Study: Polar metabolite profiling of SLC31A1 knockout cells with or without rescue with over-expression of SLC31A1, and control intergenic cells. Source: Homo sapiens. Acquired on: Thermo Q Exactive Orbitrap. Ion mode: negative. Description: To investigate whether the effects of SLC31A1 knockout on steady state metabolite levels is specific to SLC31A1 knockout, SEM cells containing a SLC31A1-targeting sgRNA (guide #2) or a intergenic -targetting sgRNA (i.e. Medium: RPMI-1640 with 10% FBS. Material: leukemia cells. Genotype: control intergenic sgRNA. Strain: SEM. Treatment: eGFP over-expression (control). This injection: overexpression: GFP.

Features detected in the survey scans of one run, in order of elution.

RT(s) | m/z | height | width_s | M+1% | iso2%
533 | 166.835 | 8.3e5 | 16 | - | -
533 | 316.991 | 7.1e5 | 3 | - | -
533 | 178.992 | 6.1e5 | 17 | - | -
533 | 352.029 | 6.1e5 | 5 | - | -
534 | 391.034 | 4.8e6 | 4 | 15 | -
534 | 85.030 | 4.7e6 | 11 | - | -
534 | 115.004 | 4.3e6 | 19 | - | -
534 | 333.028 | 4.0e6 | 5 | 9 | -
534 | 361.023 | 3.9e6 | 3 | - | -
534 | 268.018 | 3.0e6 | 4 | - | -
534 | 234.062 | 3.0e6 | 5 | 10 | -
534 | 147.030 | 2.8e6 | 11 | - | -
534 | 379.069 | 2.8e6 | 5 | 5 | -
534 | 346.992 | 2.5e6 | 3 | - | -
534 | 155.866 | 2.5e6 | 6 | - | -
534 | 353.090 | 2.5e6 | 5 | - | -
534 | 426.938 | 2.4e6 | 5 | 27 | 14
534 | 349.023 | 2.4e6 | 3 | - | -
534 | 264.983 | 2.3e6 | 3 | - | -
534 | 166.028 | 2.1e6 | 8 | - | -
534 | 367.033 | 2.0e6 | 8 | - | -
534 | 132.868 | 2.0e6 | 22 | - | -
534 | 378.037 | 2.0e6 | 4 | - | -
534 | 293.176 | 1.9e6 | 5 | 18 | -
534 | 292.085 | 1.7e6 | 5 | 16 | -
534 | 294.994 | 1.6e6 | 8 | - | -
534 | 220.046 | 1.6e6 | 5 | - | -
534 | 237.062 | 1.4e6 | 5 | - | -
534 | 291.017 | 1.3e6 | 4 | - | -
534 | 342.960 | 1.3e6 | 5 | - | -
534 | 318.064 | 1.3e6 | 3 | 21 | -
534 | 360.026 | 1.2e6 | 5 | - | -
534 | 158.847 | 1.2e6 | 22 | - | -
534 | 134.865 | 1.1e6 | 17 | - | -
534 | 360.972 | 1.1e6 | 4 | - | -
534 | 169.025 | 1.1e6 | 6 | - | -
534 | 222.062 | 1.1e6 | 4 | - | -
534 | 390.037 | 1.1e6 | 5 | - | -
534 | 165.031 | 1.1e6 | 11 | - | -
534 | 236.997 | 1.0e6 | 29 | - | -
